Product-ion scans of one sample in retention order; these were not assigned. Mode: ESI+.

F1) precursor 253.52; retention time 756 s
1) [207.06,18%]
2) [211.92,5%]
3) [215.02,12%]
4) [217.00,10%]
5) [219.94,3%]
6) [221.07,52%]
7) [223.96,49%]
8) [233.22,22%]
9) [234.09,22%]
10) [235.07,100%]
11) [240.84,3%]
12) [243.10,20%]
13) [244.96,30%]
14) [253.47,35%]

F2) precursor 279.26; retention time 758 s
1) [200.76,16%]
2) [205.21,13%]
3) [206.26,10%]
4) [206.86,9%]
5) [217.23,8%]
6) [219.00,100%]
7) [220.10,19%]
8) [221.05,22%]
9) [223.17,10%]
10) [244.25,7%]
11) [247.96,13%]
12) [259.24,36%]
13) [260.21,13%]
14) [261.08,32%]

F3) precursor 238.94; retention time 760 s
1) [201.13,19%]
2) [203.10,13%]
3) [206.96,5%]
4) [209.11,100%]
5) [209.99,28%]
6) [211.11,6%]
7) [219.08,40%]
8) [221.12,23%]
9) [224.02,4%]

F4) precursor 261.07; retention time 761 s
1) [200.11,11%]
2) [203.22,21%]
3) [204.16,15%]
4) [214.02,10%]
5) [215.16,21%]
6) [219.04,9%]
7) [223.02,10%]
8) [231.06,23%]
9) [233.03,18%]
10) [241.15,66%]
11) [242.07,62%]
12) [242.97,100%]
13) [244.04,48%]
14) [259.09,9%]

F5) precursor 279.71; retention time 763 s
1) [200.98,28%]
2) [204.95,11%]
3) [207.12,6%]
4) [215.07,17%]
5) [218.99,100%]
6) [220.03,15%]
7) [221.07,18%]
8) [235.14,10%]
9) [241.11,7%]
10) [243.31,8%]
11) [259.08,13%]
12) [260.17,7%]
13) [261.09,30%]
14) [262.07,13%]

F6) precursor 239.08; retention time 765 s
1) [201.04,6%]
2) [203.29,3%]
3) [207.01,6%]
4) [209.08,100%]
5) [209.98,8%]
6) [211.03,2%]
7) [219.11,28%]
8) [220.05,6%]
9) [221.06,28%]
10) [225.04,2%]
11) [225.86,2%]
12) [228.25,2%]

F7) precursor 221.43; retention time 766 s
1) [201.07,8%]
2) [201.96,12%]
3) [203.06,100%]
4) [204.11,17%]
5) [205.00,10%]

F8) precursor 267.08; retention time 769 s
1) [207.02,12%]
2) [208.05,9%]
3) [209.09,8%]
4) [211.10,13%]
5) [221.30,11%]
6) [223.07,8%]
7) [229.20,9%]
8) [231.16,22%]
9) [233.10,11%]
10) [235.03,14%]
11) [238.21,11%]
12) [247.11,34%]
13) [248.11,11%]
14) [249.17,100%]

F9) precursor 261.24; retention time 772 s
1) [200.04,25%]
2) [205.12,25%]
3) [213.82,8%]
4) [215.02,6%]
5) [220.05,11%]
6) [228.00,11%]
7) [230.22,19%]
8) [231.00,9%]
9) [241.06,81%]
10) [242.35,22%]
11) [243.12,100%]
12) [249.96,9%]
13) [256.93,19%]
14) [259.33,21%]

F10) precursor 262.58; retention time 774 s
1) [206.92,12%]
2) [213.16,6%]
3) [215.42,3%]
4) [217.11,28%]
5) [219.16,5%]
6) [219.87,3%]
7) [227.08,3%]
8) [228.32,3%]
9) [230.16,4%]
10) [233.04,5%]
11) [242.13,4%]
12) [243.10,34%]
13) [244.15,5%]
14) [245.17,100%]

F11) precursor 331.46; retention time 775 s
1) [217.16,3%]
2) [229.12,5%]
3) [239.20,3%]
4) [240.24,3%]
5) [268.34,3%]
6) [275.05,3%]
7) [277.20,2%]
8) [278.04,2%]
9) [285.23,26%]
10) [303.28,79%]
11) [304.29,14%]
12) [311.13,3%]
13) [312.27,2%]
14) [313.27,100%]

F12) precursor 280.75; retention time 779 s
1) [201.04,14%]
2) [203.13,4%]
3) [207.19,4%]
4) [216.93,4%]
5) [219.04,100%]
6) [219.97,4%]
7) [221.18,15%]
8) [225.15,4%]
9) [235.18,5%]
10) [243.07,4%]
11) [245.21,69%]
12) [260.17,4%]
13) [261.15,6%]
14) [263.18,78%]

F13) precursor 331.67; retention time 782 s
1) [229.19,2%]
2) [239.35,3%]
3) [240.06,5%]
4) [271.98,2%]
5) [275.12,3%]
6) [285.40,2%]
7) [295.13,2%]
8) [303.30,16%]
9) [304.35,4%]
10) [313.27,100%]
11) [314.21,25%]

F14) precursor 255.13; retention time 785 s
1) [207.06,47%]
2) [209.03,30%]
3) [213.25,11%]
4) [217.21,9%]
5) [219.06,36%]
6) [222.06,15%]
7) [225.13,11%]
8) [226.93,26%]
9) [232.82,12%]
10) [235.12,100%]
11) [236.09,33%]
12) [237.18,74%]
13) [239.13,10%]
14) [243.95,25%]

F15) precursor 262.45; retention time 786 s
1) [203.06,25%]
2) [205.15,14%]
3) [215.96,11%]
4) [220.11,12%]
5) [221.03,14%]
6) [224.16,11%]
7) [242.15,26%]
8) [243.09,100%]
9) [243.48,11%]
10) [244.02,22%]
11) [245.15,89%]
12) [249.11,14%]
13) [250.08,19%]
14) [251.05,22%]

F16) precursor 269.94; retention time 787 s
1) [204.94,3%]
2) [209.01,11%]
3) [211.16,5%]
4) [213.02,2%]
5) [226.16,2%]
6) [233.09,9%]
7) [237.07,100%]
8) [238.00,4%]
9) [239.06,2%]
10) [249.22,6%]
11) [251.07,15%]
12) [252.16,7%]
13) [253.13,8%]

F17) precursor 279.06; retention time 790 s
1) [200.98,28%]
2) [202.96,14%]
3) [217.21,19%]
4) [219.05,100%]
5) [221.11,33%]
6) [231.11,14%]
7) [241.13,25%]
8) [242.12,12%]
9) [249.16,12%]
10) [258.21,13%]
11) [259.16,64%]
12) [260.16,19%]
13) [262.08,14%]
14) [264.67,10%]

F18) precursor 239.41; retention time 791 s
1) [201.01,10%]
2) [203.24,20%]
3) [207.09,9%]
4) [209.04,100%]
5) [210.01,21%]
6) [210.96,7%]
7) [219.05,40%]
8) [220.15,49%]
9) [221.07,83%]
10) [222.02,28%]
11) [222.86,4%]
12) [223.62,6%]

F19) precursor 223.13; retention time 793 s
1) [203.08,100%]
2) [204.05,12%]
3) [205.03,39%]
4) [206.10,4%]
5) [209.03,4%]
6) [211.03,2%]

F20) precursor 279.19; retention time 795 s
1) [201.05,22%]
2) [216.22,17%]
3) [219.01,100%]
4) [221.07,43%]
5) [222.03,16%]
6) [231.13,22%]
7) [233.15,25%]
8) [235.23,12%]
9) [241.22,15%]
10) [251.06,13%]
11) [259.18,90%]
12) [260.16,13%]
13) [261.09,37%]
14) [268.11,30%]

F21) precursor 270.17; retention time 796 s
1) [209.04,31%]
2) [210.15,15%]
3) [229.04,8%]
4) [233.18,12%]
5) [237.06,100%]
6) [238.04,10%]
7) [240.12,7%]
8) [247.02,9%]
9) [249.00,10%]
10) [251.12,30%]
11) [252.17,20%]
12) [253.18,8%]
13) [254.13,6%]
14) [257.08,8%]

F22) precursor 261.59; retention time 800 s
1) [201.12,11%]
2) [202.27,7%]
3) [203.04,17%]
4) [204.78,11%]
5) [206.06,9%]
6) [214.92,16%]
7) [218.99,11%]
8) [224.92,24%]
9) [228.02,11%]
10) [241.10,100%]
11) [241.35,7%]
12) [242.23,6%]
13) [243.15,91%]
14) [244.92,12%]

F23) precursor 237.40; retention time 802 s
1) [201.03,5%]
2) [206.09,9%]
3) [207.06,2%]
4) [208.02,3%]
5) [209.03,100%]
6) [210.00,11%]
7) [217.20,36%]
8) [219.09,40%]
9) [219.91,3%]
10) [220.97,5%]
11) [225.91,3%]

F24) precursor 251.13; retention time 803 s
1) [203.05,7%]
2) [204.12,10%]
3) [205.32,7%]
4) [207.01,10%]
5) [213.12,25%]
6) [214.99,7%]
7) [222.07,8%]
8) [223.93,10%]
9) [226.98,6%]
10) [229.06,6%]
11) [231.12,73%]
12) [232.08,24%]
13) [233.02,100%]
14) [234.42,6%]

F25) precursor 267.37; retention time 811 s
1) [203.13,8%]
2) [205.16,25%]
3) [208.99,37%]
4) [211.13,7%]
5) [212.66,15%]
6) [219.14,30%]
7) [222.36,7%]
8) [229.11,8%]
9) [235.03,18%]
10) [246.20,7%]
11) [247.20,38%]
12) [249.04,100%]
13) [250.16,13%]
14) [250.87,13%]

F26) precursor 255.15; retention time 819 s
1) [206.96,6%]
2) [208.16,20%]
3) [209.04,17%]
4) [211.02,10%]
5) [217.08,29%]
6) [219.16,40%]
7) [221.06,23%]
8) [221.67,18%]
9) [226.96,5%]
10) [228.13,6%]
11) [235.12,64%]
12) [236.20,17%]
13) [237.11,100%]
14) [238.16,6%]

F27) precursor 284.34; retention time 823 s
1) [201.05,18%]
2) [214.92,9%]
3) [225.02,16%]
4) [236.25,18%]
5) [237.02,11%]
6) [238.92,22%]
7) [240.17,11%]
8) [247.18,38%]
9) [248.38,22%]
10) [251.12,26%]
11) [265.16,100%]
12) [265.42,15%]
13) [266.16,28%]
14) [267.22,16%]

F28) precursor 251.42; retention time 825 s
1) [201.05,8%]
2) [203.10,34%]
3) [208.14,7%]
4) [213.09,21%]
5) [215.17,32%]
6) [217.04,6%]
7) [221.05,10%]
8) [222.99,6%]
9) [231.10,73%]
10) [231.50,11%]
11) [232.05,7%]
12) [233.19,100%]
13) [234.06,10%]
14) [240.88,10%]

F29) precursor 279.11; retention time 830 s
1) [200.95,12%]
2) [201.96,10%]
3) [214.04,13%]
4) [217.06,10%]
5) [219.07,100%]
6) [221.11,30%]
7) [222.13,7%]
8) [223.02,9%]
9) [233.15,13%]
10) [243.06,9%]
11) [259.12,55%]
12) [260.24,12%]
13) [261.19,18%]
14) [271.26,8%]

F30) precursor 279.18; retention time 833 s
1) [201.02,50%]
2) [205.11,20%]
3) [217.03,11%]
4) [219.00,100%]
5) [220.04,24%]
6) [221.07,40%]
7) [231.11,12%]
8) [232.97,7%]
9) [235.16,22%]
10) [241.20,9%]
11) [243.19,11%]
12) [257.12,6%]
13) [259.17,43%]
14) [261.12,23%]

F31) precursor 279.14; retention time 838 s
1) [201.09,26%]
2) [203.08,18%]
3) [218.17,10%]
4) [218.99,100%]
5) [220.16,7%]
6) [221.15,19%]
7) [233.12,7%]
8) [235.02,11%]
9) [237.22,15%]
10) [243.04,7%]
11) [245.13,21%]
12) [259.13,29%]
13) [260.24,18%]
14) [261.20,16%]

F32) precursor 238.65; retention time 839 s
1) [201.16,18%]
2) [207.07,8%]
3) [209.08,100%]
4) [210.07,12%]
5) [211.12,2%]
6) [219.07,45%]
7) [219.98,6%]
8) [221.06,18%]
9) [225.90,3%]

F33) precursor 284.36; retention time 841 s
1) [201.01,59%]
2) [207.07,11%]
3) [211.15,25%]
4) [215.05,9%]
5) [237.03,25%]
6) [240.14,28%]
7) [241.02,10%]
8) [247.16,41%]
9) [263.12,11%]
10) [264.27,13%]
11) [265.01,100%]
12) [266.35,11%]
13) [267.13,33%]
14) [268.05,18%]

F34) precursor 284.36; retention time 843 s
1) [200.96,27%]
2) [207.21,15%]
3) [218.96,12%]
4) [227.05,24%]
5) [228.95,20%]
6) [240.12,16%]
7) [241.11,23%]
8) [247.07,47%]
9) [253.03,27%]
10) [263.33,12%]
11) [264.15,18%]
12) [265.16,100%]
13) [266.35,33%]
14) [267.18,17%]

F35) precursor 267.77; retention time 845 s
1) [207.15,8%]
2) [211.12,31%]
3) [212.20,8%]
4) [220.13,11%]
5) [221.05,25%]
6) [230.15,10%]
7) [231.07,15%]
8) [237.10,29%]
9) [239.07,41%]
10) [240.14,8%]
11) [247.18,8%]
12) [249.23,100%]
13) [251.08,29%]
14) [252.00,8%]

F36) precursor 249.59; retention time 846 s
1) [203.08,21%]
2) [213.14,32%]
3) [221.12,6%]
4) [230.09,12%]
5) [231.02,100%]
6) [231.46,8%]
7) [232.13,7%]
8) [233.03,56%]
9) [233.31,10%]
10) [233.86,8%]
11) [236.93,5%]
12) [237.98,6%]
13) [240.42,5%]
14) [248.02,8%]

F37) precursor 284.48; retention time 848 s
1) [200.87,29%]
2) [209.19,44%]
3) [211.02,22%]
4) [219.12,20%]
5) [221.12,18%]
6) [223.14,36%]
7) [224.33,33%]
8) [229.41,18%]
9) [240.21,48%]
10) [247.18,56%]
11) [264.30,15%]
12) [265.23,100%]
13) [266.13,46%]
14) [284.52,27%]

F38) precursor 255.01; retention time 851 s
1) [201.12,8%]
2) [205.03,7%]
3) [205.96,6%]
4) [207.12,29%]
5) [217.13,8%]
6) [219.06,30%]
7) [220.92,7%]
8) [225.08,16%]
9) [235.18,42%]
10) [235.89,9%]
11) [237.20,100%]
12) [238.04,7%]
13) [238.97,12%]
14) [243.74,7%]

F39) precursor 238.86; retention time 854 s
1) [201.09,9%]
2) [201.93,3%]
3) [203.12,7%]
4) [209.04,100%]
5) [210.10,13%]
6) [219.11,79%]
7) [220.02,5%]
8) [221.08,35%]
9) [222.94,2%]
10) [225.03,3%]

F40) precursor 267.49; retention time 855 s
1) [211.09,100%]
2) [211.93,15%]
3) [212.93,21%]
4) [218.95,19%]
5) [220.12,18%]
6) [221.09,19%]
7) [225.09,14%]
8) [229.00,13%]
9) [231.06,29%]
10) [233.05,18%]
11) [234.98,19%]
12) [247.14,83%]
13) [249.09,78%]
14) [250.12,41%]

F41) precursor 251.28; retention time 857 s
1) [203.05,8%]
2) [205.12,7%]
3) [213.22,7%]
4) [215.21,3%]
5) [229.89,2%]
6) [231.10,100%]
7) [232.07,18%]
8) [233.13,30%]
9) [234.13,11%]
10) [235.02,2%]
11) [238.87,6%]

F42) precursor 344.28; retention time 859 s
1) [207.09,100%]
2) [208.14,11%]
3) [223.04,3%]
4) [225.09,5%]
5) [226.03,4%]
6) [240.16,3%]
7) [280.05,4%]
8) [284.12,3%]
9) [298.09,2%]
10) [300.32,3%]
11) [324.87,4%]
12) [326.16,72%]
13) [327.10,15%]

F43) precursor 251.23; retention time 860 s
1) [203.05,10%]
2) [205.15,5%]
3) [207.00,17%]
4) [208.94,4%]
5) [215.10,5%]
6) [223.25,3%]
7) [231.16,100%]
8) [232.06,22%]
9) [233.16,72%]
10) [233.68,7%]
11) [234.17,5%]
12) [234.91,4%]
13) [236.90,4%]
14) [245.80,2%]

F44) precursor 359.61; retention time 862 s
1) [341.31,100%]
2) [341.70,13%]
3) [342.26,19%]

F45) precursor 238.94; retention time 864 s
1) [201.08,2%]
2) [203.16,25%]
3) [204.98,6%]
4) [209.07,100%]
5) [209.91,7%]
6) [211.95,3%]
7) [219.06,25%]
8) [219.93,3%]
9) [221.07,57%]
10) [222.95,3%]
11) [239.05,3%]

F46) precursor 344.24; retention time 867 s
1) [201.15,8%]
2) [207.20,42%]
3) [208.07,10%]
4) [224.85,7%]
5) [240.06,10%]
6) [241.12,10%]
7) [295.02,13%]
8) [297.38,17%]
9) [298.76,10%]
10) [316.16,10%]
11) [325.03,38%]
12) [326.13,100%]
13) [327.14,24%]
14) [329.13,26%]

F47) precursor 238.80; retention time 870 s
1) [201.12,6%]
2) [202.15,5%]
3) [202.96,9%]
4) [208.26,5%]
5) [209.06,100%]
6) [210.09,6%]
7) [217.88,5%]
8) [219.06,54%]
9) [220.07,6%]
10) [221.14,15%]
11) [222.32,3%]
12) [224.95,3%]
13) [236.78,8%]
14) [238.59,4%]

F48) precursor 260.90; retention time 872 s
1) [203.16,43%]
2) [205.92,18%]
3) [213.13,16%]
4) [215.93,29%]
5) [219.08,23%]
6) [223.03,46%]
7) [230.02,23%]
8) [231.11,52%]
9) [231.94,20%]
10) [241.08,100%]
11) [242.06,33%]
12) [243.21,99%]
13) [258.93,33%]
14) [260.65,47%]

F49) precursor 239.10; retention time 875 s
1) [201.15,2%]
2) [203.06,7%]
3) [207.22,3%]
4) [209.04,100%]
5) [210.11,17%]
6) [212.10,5%]
7) [217.22,3%]
8) [219.09,52%]
9) [220.11,16%]
10) [221.14,76%]
11) [221.55,3%]
12) [226.12,3%]
13) [228.12,5%]
14) [229.04,2%]

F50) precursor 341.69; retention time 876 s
1) [248.06,68%]
2) [249.22,24%]
3) [266.76,20%]
4) [285.04,41%]
5) [297.13,34%]
6) [308.05,29%]
7) [310.76,21%]
8) [321.32,35%]
9) [322.31,100%]
10) [323.03,68%]
11) [325.27,36%]
12) [327.22,35%]
13) [329.80,37%]
14) [339.30,27%]

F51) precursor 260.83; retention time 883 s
1) [201.03,6%]
2) [203.06,21%]
3) [205.04,6%]
4) [215.06,54%]
5) [217.12,55%]
6) [223.95,18%]
7) [226.83,26%]
8) [227.74,43%]
9) [240.22,7%]
10) [241.06,100%]
11) [242.15,56%]
12) [243.12,29%]
13) [249.85,5%]
14) [256.96,16%]

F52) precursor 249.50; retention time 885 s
1) [203.06,23%]
2) [205.14,9%]
3) [206.97,13%]
4) [208.96,13%]
5) [213.03,16%]
6) [221.06,5%]
7) [228.55,3%]
8) [229.20,3%]
9) [231.07,100%]
10) [232.16,9%]
11) [233.04,3%]
12) [234.98,12%]
13) [236.12,2%]
14) [238.92,7%]

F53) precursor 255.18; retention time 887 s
1) [207.01,10%]
2) [213.04,4%]
3) [217.03,42%]
4) [218.20,11%]
5) [219.14,35%]
6) [221.10,19%]
7) [232.72,2%]
8) [235.09,100%]
9) [236.30,9%]
10) [237.13,77%]
11) [237.88,4%]

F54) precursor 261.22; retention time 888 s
1) [201.14,100%]
2) [203.07,17%]
3) [205.15,23%]
4) [212.99,15%]
5) [215.13,26%]
6) [216.93,9%]
7) [229.02,9%]
8) [230.08,15%]
9) [231.20,42%]
10) [241.15,100%]
11) [243.18,97%]
12) [244.12,20%]
13) [245.22,7%]
14) [261.03,22%]

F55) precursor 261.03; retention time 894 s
1) [200.25,16%]
2) [205.00,5%]
3) [215.03,5%]
4) [217.01,7%]
5) [231.16,11%]
6) [231.95,6%]
7) [241.04,100%]
8) [242.12,15%]
9) [243.00,13%]
10) [245.86,18%]
11) [249.14,27%]
12) [249.93,18%]
13) [254.90,9%]
14) [256.52,19%]

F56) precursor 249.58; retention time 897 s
1) [203.04,2%]
2) [204.12,5%]
3) [207.21,4%]
4) [213.12,36%]
5) [229.24,2%]
6) [231.10,100%]
7) [232.04,14%]
8) [235.84,3%]
9) [247.95,4%]

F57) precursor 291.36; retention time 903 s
1) [215.06,45%]
2) [216.02,40%]
3) [218.96,22%]
4) [228.69,14%]
5) [233.34,67%]
6) [241.02,15%]
7) [255.20,11%]
8) [261.06,47%]
9) [266.76,16%]
10) [271.12,100%]
11) [272.25,35%]
12) [273.10,68%]
13) [274.05,43%]
14) [289.33,18%]

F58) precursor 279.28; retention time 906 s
1) [201.04,29%]
2) [202.90,9%]
3) [210.36,7%]
4) [216.97,13%]
5) [219.02,100%]
6) [220.11,7%]
7) [221.06,34%]
8) [232.09,6%]
9) [235.06,15%]
10) [241.15,7%]
11) [242.96,7%]
12) [251.20,8%]
13) [259.17,36%]
14) [261.25,15%]

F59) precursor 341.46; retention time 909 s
1) [267.12,39%]
2) [274.18,13%]
3) [277.13,10%]
4) [280.32,12%]
5) [285.26,100%]
6) [296.16,41%]
7) [300.15,11%]
8) [304.27,13%]
9) [315.02,33%]
10) [321.27,33%]
11) [322.16,19%]
12) [324.19,15%]
13) [325.95,13%]
14) [329.62,17%]

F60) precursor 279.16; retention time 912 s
1) [200.96,37%]
2) [212.21,5%]
3) [217.14,5%]
4) [218.97,100%]
5) [219.97,5%]
6) [221.11,21%]
7) [233.25,5%]
8) [235.03,27%]
9) [241.13,8%]
10) [245.26,8%]
11) [250.41,6%]
12) [259.18,44%]
13) [260.20,24%]
14) [261.20,28%]

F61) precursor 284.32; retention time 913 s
1) [200.99,63%]
2) [208.91,20%]
3) [224.92,19%]
4) [227.25,30%]
5) [228.03,17%]
6) [237.15,20%]
7) [240.33,25%]
8) [245.25,20%]
9) [247.15,78%]
10) [263.07,16%]
11) [263.90,22%]
12) [265.13,100%]
13) [266.14,75%]
14) [281.82,15%]

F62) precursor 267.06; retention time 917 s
1) [205.16,8%]
2) [207.13,22%]
3) [209.09,18%]
4) [211.03,24%]
5) [214.26,10%]
6) [221.13,17%]
7) [229.22,32%]
8) [230.03,10%]
9) [231.20,17%]
10) [238.02,9%]
11) [247.16,100%]
12) [248.11,34%]
13) [249.20,94%]
14) [250.10,9%]

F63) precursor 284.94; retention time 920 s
1) [206.82,55%]
2) [208.02,28%]
3) [209.03,32%]
4) [211.12,28%]
5) [224.98,33%]
6) [241.04,43%]
7) [247.11,100%]
8) [249.07,62%]
9) [251.25,31%]
10) [264.07,72%]
11) [265.02,52%]
12) [266.15,66%]
13) [267.00,92%]
14) [273.12,28%]

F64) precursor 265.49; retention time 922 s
1) [201.03,90%]
2) [206.93,70%]
3) [209.25,52%]
4) [215.73,30%]
5) [221.02,42%]
6) [223.05,36%]
7) [228.84,27%]
8) [236.11,29%]
9) [243.82,28%]
10) [245.11,63%]
11) [247.13,100%]
12) [247.89,39%]
13) [250.93,83%]
14) [265.27,68%]

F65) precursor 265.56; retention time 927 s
1) [209.03,30%]
2) [210.22,20%]
3) [215.80,3%]
4) [217.15,13%]
5) [222.95,6%]
6) [227.05,9%]
7) [229.08,20%]
8) [245.09,19%]
9) [246.14,26%]
10) [247.06,100%]
11) [248.06,40%]
12) [252.98,20%]
13) [262.25,29%]
14) [263.06,15%]

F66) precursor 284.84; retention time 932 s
1) [204.16,18%]
2) [209.15,14%]
3) [217.12,16%]
4) [223.16,13%]
5) [227.93,15%]
6) [240.08,24%]
7) [240.93,15%]
8) [247.12,28%]
9) [255.01,19%]
10) [264.44,22%]
11) [265.12,81%]
12) [266.08,22%]
13) [267.13,100%]
14) [268.14,21%]

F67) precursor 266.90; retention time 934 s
1) [201.12,21%]
2) [205.12,25%]
3) [208.06,23%]
4) [209.13,31%]
5) [211.05,37%]
6) [219.07,31%]
7) [223.03,13%]
8) [229.15,22%]
9) [231.26,24%]
10) [237.11,12%]
11) [247.16,100%]
12) [248.22,28%]
13) [249.20,98%]
14) [249.64,13%]

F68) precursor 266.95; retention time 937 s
1) [207.03,7%]
2) [209.15,9%]
3) [211.08,43%]
4) [219.04,23%]
5) [220.13,9%]
6) [221.25,8%]
7) [231.25,8%]
8) [233.02,7%]
9) [234.93,10%]
10) [236.25,7%]
11) [246.08,7%]
12) [247.14,57%]
13) [249.05,100%]
14) [253.13,11%]

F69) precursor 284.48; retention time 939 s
1) [201.16,89%]
2) [207.11,19%]
3) [219.11,41%]
4) [221.16,36%]
5) [223.12,40%]
6) [225.10,55%]
7) [226.22,31%]
8) [226.91,36%]
9) [237.03,75%]
10) [240.21,43%]
11) [247.11,66%]
12) [264.69,95%]
13) [265.24,100%]
14) [267.22,70%]

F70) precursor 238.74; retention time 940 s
1) [201.02,15%]
2) [202.12,2%]
3) [203.19,13%]
4) [205.12,4%]
5) [209.08,100%]
6) [210.08,13%]
7) [210.99,12%]
8) [215.92,2%]
9) [216.83,4%]
10) [219.11,43%]
11) [220.07,8%]
12) [221.05,23%]
13) [221.55,4%]
14) [222.06,4%]

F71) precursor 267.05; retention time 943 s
1) [206.13,11%]
2) [207.15,20%]
3) [209.03,12%]
4) [211.10,41%]
5) [221.14,18%]
6) [223.09,9%]
7) [229.14,17%]
8) [233.22,7%]
9) [235.13,19%]
10) [238.12,9%]
11) [247.19,52%]
12) [249.13,100%]
13) [249.44,18%]
14) [257.04,8%]

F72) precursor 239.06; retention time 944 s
1) [201.20,4%]
2) [209.07,100%]
3) [210.09,16%]
4) [212.06,2%]
5) [219.13,14%]
6) [221.11,28%]
7) [227.22,5%]
8) [235.06,4%]

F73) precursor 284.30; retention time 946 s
1) [201.95,16%]
2) [209.19,23%]
3) [227.21,19%]
4) [229.01,13%]
5) [240.20,24%]
6) [247.17,16%]
7) [248.17,19%]
8) [254.22,17%]
9) [258.62,18%]
10) [264.19,29%]
11) [265.07,100%]
12) [265.58,21%]
13) [266.22,22%]
14) [267.88,14%]

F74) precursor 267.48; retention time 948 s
1) [204.98,11%]
2) [207.00,12%]
3) [207.95,8%]
4) [209.11,80%]
5) [211.09,52%]
6) [221.13,17%]
7) [224.06,18%]
8) [228.96,13%]
9) [230.23,9%]
10) [231.04,21%]
11) [243.09,10%]
12) [247.14,100%]
13) [249.17,100%]
14) [249.42,14%]

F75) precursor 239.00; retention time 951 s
1) [201.24,3%]
2) [203.09,7%]
3) [207.02,2%]
4) [209.03,100%]
5) [210.08,13%]
6) [212.12,3%]
7) [219.13,60%]
8) [220.15,17%]
9) [221.10,43%]
10) [221.46,5%]
11) [222.26,13%]
12) [226.13,4%]
13) [229.04,2%]

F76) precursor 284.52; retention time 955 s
1) [200.94,28%]
2) [204.78,11%]
3) [220.07,22%]
4) [223.06,14%]
5) [226.13,15%]
6) [236.95,13%]
7) [240.20,12%]
8) [241.10,22%]
9) [247.21,33%]
10) [248.22,23%]
11) [264.14,35%]
12) [265.14,100%]
13) [266.26,17%]
14) [267.17,12%]

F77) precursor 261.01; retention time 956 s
1) [201.28,14%]
2) [203.15,24%]
3) [205.16,13%]
4) [214.07,11%]
5) [215.03,8%]
6) [217.12,7%]
7) [218.39,6%]
8) [225.05,5%]
9) [231.22,17%]
10) [233.02,7%]
11) [241.06,39%]
12) [241.90,14%]
13) [243.16,100%]
14) [247.92,8%]

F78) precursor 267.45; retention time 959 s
1) [205.04,8%]
2) [206.99,15%]
3) [209.01,9%]
4) [211.10,14%]
5) [217.10,10%]
6) [223.09,10%]
7) [231.12,10%]
8) [235.19,23%]
9) [235.96,33%]
10) [247.18,34%]
11) [248.49,10%]
12) [249.17,100%]
13) [253.10,7%]
14) [256.04,13%]

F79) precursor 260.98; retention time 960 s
1) [203.14,3%]
2) [213.02,16%]
3) [214.95,12%]
4) [216.16,11%]
5) [217.13,24%]
6) [218.15,5%]
7) [219.03,14%]
8) [223.02,10%]
9) [228.05,3%]
10) [229.04,9%]
11) [240.97,76%]
12) [243.04,100%]
13) [250.22,7%]
14) [260.93,4%]

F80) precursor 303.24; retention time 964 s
1) [203.19,12%]
2) [204.20,4%]
3) [211.91,4%]
4) [215.07,5%]
5) [221.08,18%]
6) [227.25,7%]
7) [240.22,9%]
8) [241.22,8%]
9) [243.17,18%]
10) [248.19,5%]
11) [257.23,4%]
12) [267.22,40%]
13) [285.19,100%]
14) [286.22,12%]

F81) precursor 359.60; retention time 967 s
1) [341.31,100%]
2) [341.68,11%]
3) [342.25,23%]

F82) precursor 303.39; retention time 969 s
1) [203.05,9%]
2) [204.09,5%]
3) [207.10,4%]
4) [211.09,4%]
5) [221.17,5%]
6) [227.28,4%]
7) [233.22,4%]
8) [240.20,4%]
9) [243.17,14%]
10) [267.20,42%]
11) [268.27,5%]
12) [283.08,6%]
13) [285.21,100%]
14) [286.16,19%]

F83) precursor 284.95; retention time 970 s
1) [200.99,17%]
2) [211.09,37%]
3) [219.32,10%]
4) [227.16,30%]
5) [229.09,12%]
6) [240.11,10%]
7) [241.04,22%]
8) [243.17,10%]
9) [247.10,18%]
10) [265.16,42%]
11) [266.13,12%]
12) [267.18,100%]
13) [268.13,13%]
14) [269.88,10%]

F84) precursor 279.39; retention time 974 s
1) [200.95,20%]
2) [204.95,10%]
3) [218.97,100%]
4) [220.26,9%]
5) [221.05,19%]
6) [222.39,8%]
7) [230.95,6%]
8) [235.07,8%]
9) [235.98,16%]
10) [249.17,7%]
11) [259.11,19%]
12) [260.06,15%]
13) [261.13,34%]
14) [263.33,8%]

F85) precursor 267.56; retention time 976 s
1) [204.97,19%]
2) [208.97,22%]
3) [211.01,18%]
4) [221.07,6%]
5) [229.08,16%]
6) [230.13,17%]
7) [231.34,6%]
8) [237.15,15%]
9) [238.26,6%]
10) [239.08,8%]
11) [247.08,46%]
12) [248.10,15%]
13) [249.12,100%]
14) [257.34,6%]

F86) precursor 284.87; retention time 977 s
1) [203.08,26%]
2) [213.03,17%]
3) [218.32,18%]
4) [223.13,21%]
5) [228.16,16%]
6) [240.31,21%]
7) [247.14,24%]
8) [248.21,15%]
9) [251.03,47%]
10) [261.05,16%]
11) [264.30,20%]
12) [265.17,99%]
13) [266.12,40%]
14) [267.22,100%]

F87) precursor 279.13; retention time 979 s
1) [201.00,31%]
2) [202.10,11%]
3) [204.97,16%]
4) [216.96,5%]
5) [219.01,100%]
6) [219.83,5%]
7) [221.08,42%]
8) [231.31,5%]
9) [233.20,7%]
10) [235.20,23%]
11) [257.03,5%]
12) [259.09,23%]
13) [260.13,7%]
14) [261.22,50%]

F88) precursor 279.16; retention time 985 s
1) [200.97,14%]
2) [204.84,5%]
3) [209.32,4%]
4) [219.01,100%]
5) [220.06,7%]
6) [221.08,27%]
7) [233.19,5%]
8) [235.10,6%]
9) [249.02,6%]
10) [257.07,4%]
11) [259.11,24%]
12) [260.14,5%]
13) [261.12,11%]
14) [267.02,5%]

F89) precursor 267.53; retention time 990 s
1) [207.12,10%]
2) [209.04,12%]
3) [210.98,8%]
4) [223.41,11%]
5) [229.08,8%]
6) [231.10,9%]
7) [235.81,7%]
8) [237.16,9%]
9) [247.08,45%]
10) [247.86,11%]
11) [248.27,4%]
12) [249.18,100%]
13) [250.09,18%]
14) [251.13,10%]

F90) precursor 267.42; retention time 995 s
1) [209.15,22%]
2) [209.94,7%]
3) [210.98,18%]
4) [214.93,9%]
5) [217.95,8%]
6) [221.22,16%]
7) [228.96,4%]
8) [233.06,8%]
9) [235.11,8%]
10) [239.27,8%]
11) [247.23,14%]
12) [249.10,100%]
13) [250.13,32%]
14) [255.37,7%]

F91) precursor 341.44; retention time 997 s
1) [201.22,35%]
2) [216.25,26%]
3) [222.93,33%]
4) [254.02,47%]
5) [267.19,32%]
6) [285.16,70%]
7) [295.27,25%]
8) [303.26,34%]
9) [313.25,100%]
10) [321.16,25%]
11) [322.29,23%]
12) [323.21,46%]
13) [324.15,18%]
14) [325.26,31%]

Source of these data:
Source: Glutamicibacter arilaitensis
Acquired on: impact
Setting: large scale culture
Medium: 10% liquid cheese curd medium
Strain: JB182
Treatment: untreated (no desferrioxamine)
Study: fractionated extractions JB182 qTOF Fractions D E F
